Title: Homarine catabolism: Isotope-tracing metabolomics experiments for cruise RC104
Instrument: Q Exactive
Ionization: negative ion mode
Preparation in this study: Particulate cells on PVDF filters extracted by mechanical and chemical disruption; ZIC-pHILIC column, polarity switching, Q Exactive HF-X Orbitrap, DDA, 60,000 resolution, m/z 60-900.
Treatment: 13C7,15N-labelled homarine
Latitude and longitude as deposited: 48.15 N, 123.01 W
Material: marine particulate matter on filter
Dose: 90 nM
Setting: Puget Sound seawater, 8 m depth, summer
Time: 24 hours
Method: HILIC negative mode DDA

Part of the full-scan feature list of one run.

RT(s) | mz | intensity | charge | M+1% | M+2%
574 | 129.959 | 1.5e4 | - | - | -
576 | 61.005 | 2.3e4 | - | - | -
576 | 162.959 | 2.1e4 | - | - | -
576 | 129.091 | 1.8e4 | - | - | -
576 | 206.162 | 1.7e4 | - | - | -
577 | 133.051 | 1.1e5 | - | - | -
577 | 130.040 | 1.1e5 | - | - | -
577 | 107.043 | 1.1e5 | - | - | -
577 | 61.115 | 1.0e5 | - | - | -
577 | 124.050 | 8.8e4 | - | - | -
577 | 96.055 | 4.9e4 | - | - | -
577 | 134.071 | 4.5e4 | - | - | -
577 | 146.035 | 3.7e4 | - | - | -
577 | 122.966 | 2.5e4 | - | - | -
577 | 174.066 | 2.4e4 | - | - | -
577 | 164.046 | 2.3e4 | - | - | -
577 | 89.013 | 1.9e4 | - | - | -
577 | 61.004 | 1.9e4 | - | - | -
577 | 135.055 | 1.9e4 | - | - | -
578 | 258.908 | 2.6e4 | - | - | -
578 | 212.122 | 1.5e4 | - | - | -
579 | 331.655 | 8.0e4 | - | - | -
579 | 329.657 | 8.0e4 | - | - | -
579 | 96.976 | 6.4e4 | - | - | -
579 | 74.993 | 5.7e4 | - | - | -
579 | 347.716 | 3.8e4 | - | - | -
579 | 333.653 | 3.3e4 | - | - | -
579 | 256.910 | 3.1e4 | - | - | -
579 | 343.721 | 2.6e4 | - | - | -
579 | 327.659 | 2.2e4 | - | - | -
579 | 93.016 | 1.8e4 | - | - | -
579 | 94.029 | 1.7e4 | - | - | -
579 | 121.003 | 1.7e4 | - | - | -
579 | 174.977 | 1.5e4 | - | - | -
581 | 287.705 | 7.9e4 | - | - | -
581 | 285.708 | 7.7e4 | - | - | -
581 | 345.719 | 4.2e4 | - | - | -
581 | 300.685 | 3.2e4 | - | - | -
581 | 212.124 | 1.8e4 | - | - | -
581 | 144.920 | 1.4e4 | - | - | -
582 | 301.769 | 3.5e4 | - | - | -
582 | 289.702 | 3.4e4 | - | - | -
582 | 283.710 | 3.3e4 | - | - | -
582 | 231.810 | 2.6e4 | - | - | -
582 | 143.915 | 2.3e4 | - | - | -
582 | 61.026 | 2.2e4 | - | - | -
582 | 303.766 | 2.1e4 | - | - | -
582 | 168.049 | 2.1e4 | - | - | -
583 | 248.741 | 1.1e5 | - | - | -
583 | 239.760 | 9.7e4 | - | - | -
583 | 97.039 | 4.3e4 | - | - | -
583 | 123.901 | 3.5e4 | - | - | -
583 | 299.772 | 2.1e4 | - | - | -
583 | 84.019 | 1.5e4 | - | - | -
583 | 135.067 | 1.4e4 | - | - | -
585 | 243.755 | 1.2e5 | - | - | -
585 | 245.752 | 3.7e4 | - | - | -
585 | 255.735 | 3.4e4 | - | - | -
585 | 233.808 | 2.3e4 | - | - | -
585 | 142.086 | 1.5e4 | - | - | -
586 | 259.731 | 7.2e4 | - | - | -
586 | 165.018 | 3.6e4 | - | - | -
586 | 255.822 | 2.4e4 | - | - | -
586 | 108.936 | 2.3e4 | - | - | -
587 | 257.733 | 1.1e5 | - | - | -
587 | 254.734 | 3.9e4 | - | - | -
587 | 261.729 | 3.6e4 | - | - | -
587 | 187.860 | 2.6e4 | - | - | -
587 | 284.268 | 2.5e4 | - | - | -
587 | 228.877 | 2.1e4 | - | - | -
588 | 180.813 | 5.4e4 | - | - | -
588 | 136.862 | 5.0e4 | - | - | -
588 | 258.733 | 4.6e4 | - | - | -
588 | 260.730 | 4.3e4 | - | - | -
588 | 61.016 | 3.9e4 | - | - | -
588 | 262.728 | 3.0e4 | - | - | -
588 | 210.783 | 2.4e4 | - | - | -
588 | 256.735 | 2.3e4 | - | - | -
588 | 170.852 | 2.1e4 | - | - | -
588 | 182.810 | 2.0e4 | - | - | -
588 | 343.880 | 1.6e4 | - | - | -
588 | 240.783 | 1.4e4 | - | - | -
590 | 215.781 | 5.0e4 | - | - | -
590 | 298.687 | 3.2e4 | - | - | -
590 | 212.785 | 2.0e4 | - | - | -
590 | 231.934 | 1.7e4 | - | - | -
590 | 202.796 | 1.5e4 | - | - | -
590 | 218.778 | 1.5e4 | - | - | -
590 | 196.833 | 1.4e4 | - | - | -
591 | 61.115 | 1.1e5 | - | - | -
591 | 180.812 | 4.6e4 | - | - | -
591 | 211.786 | 4.3e4 | - | - | -
591 | 172.062 | 2.7e4 | - | - | -
591 | 179.841 | 2.2e4 | - | - | -
591 | 202.073 | 2.1e4 | - | - | -
591 | 296.689 | 1.8e4 | - | - | -
591 | 135.055 | 1.8e4 | - | - | -
591 | 161.082 | 1.7e4 | - | - | -
591 | 201.077 | 1.6e4 | - | - | -
592 | 213.783 | 6.2e4 | - | - | -
592 | 140.871 | 6.0e4 | - | - | -
592 | 116.892 | 3.9e4 | - | - | -
592 | 233.932 | 3.3e4 | - | - | -
592 | 96.008 | 2.2e4 | - | - | -
592 | 226.879 | 2.0e4 | - | - | -
592 | 61.008 | 1.7e4 | - | - | -
592 | 100.003 | 1.6e4 | - | - | -
594 | 201.801 | 7.7e4 | - | - | -
594 | 252.884 | 6.5e4 | - | - | -
594 | 253.093 | 5.8e4 | - | - | -
594 | 193.815 | 4.8e4 | - | - | -
594 | 214.783 | 4.6e4 | - | - | -
594 | 216.780 | 4.0e4 | - | - | -
594 | 159.067 | 3.9e4 | - | - | -
594 | 177.844 | 2.4e4 | - | - | -
594 | 189.857 | 2.2e4 | - | - | -
594 | 187.097 | 2.2e4 | - | - | -
594 | 293.936 | 1.8e4 | - | - | -
594 | 174.827 | 1.8e4 | - | - | -
594 | 201.858 | 1.7e4 | - | - | -
594 | 185.927 | 1.5e4 | - | - | -
594 | 330.862 | 1.4e4 | - | - | -
595 | 254.882 | 7.1e4 | - | - | -
595 | 326.007 | 6.1e4 | - | - | -
595 | 324.009 | 4.5e4 | - | - | -
595 | 146.965 | 3.9e4 | - | - | -
595 | 121.028 | 3.7e4 | - | - | -
595 | 212.132 | 3.5e4 | - | - | -
595 | 98.948 | 3.4e4 | - | - | -
595 | 300.009 | 3.0e4 | - | - | -
595 | 260.980 | 2.5e4 | - | - | -
595 | 161.045 | 2.2e4 | - | - | -
595 | 217.779 | 1.9e4 | - | - | -
595 | 125.899 | 1.4e4 | - | - | -
596 | 163.896 | 8.3e4 | - | - | -
596 | 165.894 | 8.2e4 | - | - | -
596 | 220.893 | 7.6e4 | - | - | -
596 | 162.840 | 6.4e4 | - | - | -
596 | 207.898 | 4.0e4 | - | - | -
596 | 143.911 | 3.7e4 | - | - | -
596 | 256.059 | 2.6e4 | - | - | -
596 | 208.789 | 2.6e4 | - | - | -
596 | 252.739 | 2.3e4 | - | - | -
596 | 98.973 | 2.2e4 | - | - | -
596 | 258.964 | 2.2e4 | - | - | -
596 | 176.092 | 2.0e4 | - | - | -
597 | 205.900 | 8.8e4 | - | - | -
597 | 168.835 | 5.1e4 | - | - | -
597 | 335.017 | 5.1e4 | - | - | -
597 | 203.902 | 4.5e4 | - | - | -
597 | 245.086 | 4.0e4 | - | - | -
597 | 141.914 | 3.2e4 | - | - | -
597 | 212.017 | 2.8e4 | - | - | -
597 | 76.958 | 1.4e4 | - | - | -
598 | 333.019 | 5.6e4 | - | - | -
598 | 172.842 | 2.6e4 | - | - | -
598 | 256.966 | 2.1e4 | - | - | -
600 | 312.926 | 4.2e4 | - | - | -
600 | 74.961 | 3.9e4 | - | - | -
600 | 291.938 | 3.5e4 | - | - | -
600 | 289.940 | 2.2e4 | - | - | -
600 | 356.858 | 2.1e4 | - | - | -
600 | 186.924 | 1.9e4 | - | - | -
600 | 137.891 | 1.4e4 | - | - | -
601 | 180.066 | 8.7e4 | - | - | -
601 | 216.898 | 8.6e4 | - | - | -
601 | 155.865 | 3.9e4 | - | - | -
601 | 141.066 | 3.1e4 | - | - | -
601 | 176.836 | 2.6e4 | - | - | -
601 | 310.928 | 1.9e4 | - | - | -
601 | 374.868 | 1.6e4 | - | - | -
602 | 87.007 | 9.0e4 | - | - | -
602 | 158.844 | 6.0e4 | - | - | -
602 | 258.982 | 2.0e4 | - | - | -
602 | 358.856 | 2.0e4 | - | - | -
602 | 313.908 | 1.9e4 | - | - | -
602 | 188.818 | 1.9e4 | - | - | -
602 | 202.040 | 1.8e4 | - | - | -
602 | 270.973 | 1.6e4 | - | - | -
602 | 153.998 | 1.4e4 | - | - | -
602 | 152.001 | 1.4e4 | - | - | -
603 | 116.892 | 9.9e4 | - | - | -
603 | 215.032 | 6.1e4 | - | - | -
603 | 174.946 | 4.0e4 | - | - | -
603 | 174.828 | 3.2e4 | - | - | -
603 | 314.923 | 2.5e4 | - | - | -
603 | 217.029 | 2.3e4 | - | - | -
603 | 280.070 | 1.6e4 | - | - | -
603 | 376.866 | 1.6e4 | - | - | -
603 | 161.950 | 1.6e4 | - | - | -
605 | 140.871 | 9.4e4 | - | - | -
605 | 166.836 | 4.9e4 | - | - | -
605 | 172.948 | 3.2e4 | - | - | -
605 | 206.791 | 2.3e4 | - | - | -
605 | 212.018 | 2.2e4 | - | - | -
605 | 156.000 | 2.1e4 | - | - | -
605 | 266.978 | 2.0e4 | - | - | -
606 | 171.067 | 8.7e4 | - | - | -
606 | 159.067 | 5.7e4 | - | - | -
606 | 174.839 | 5.0e4 | - | - | -
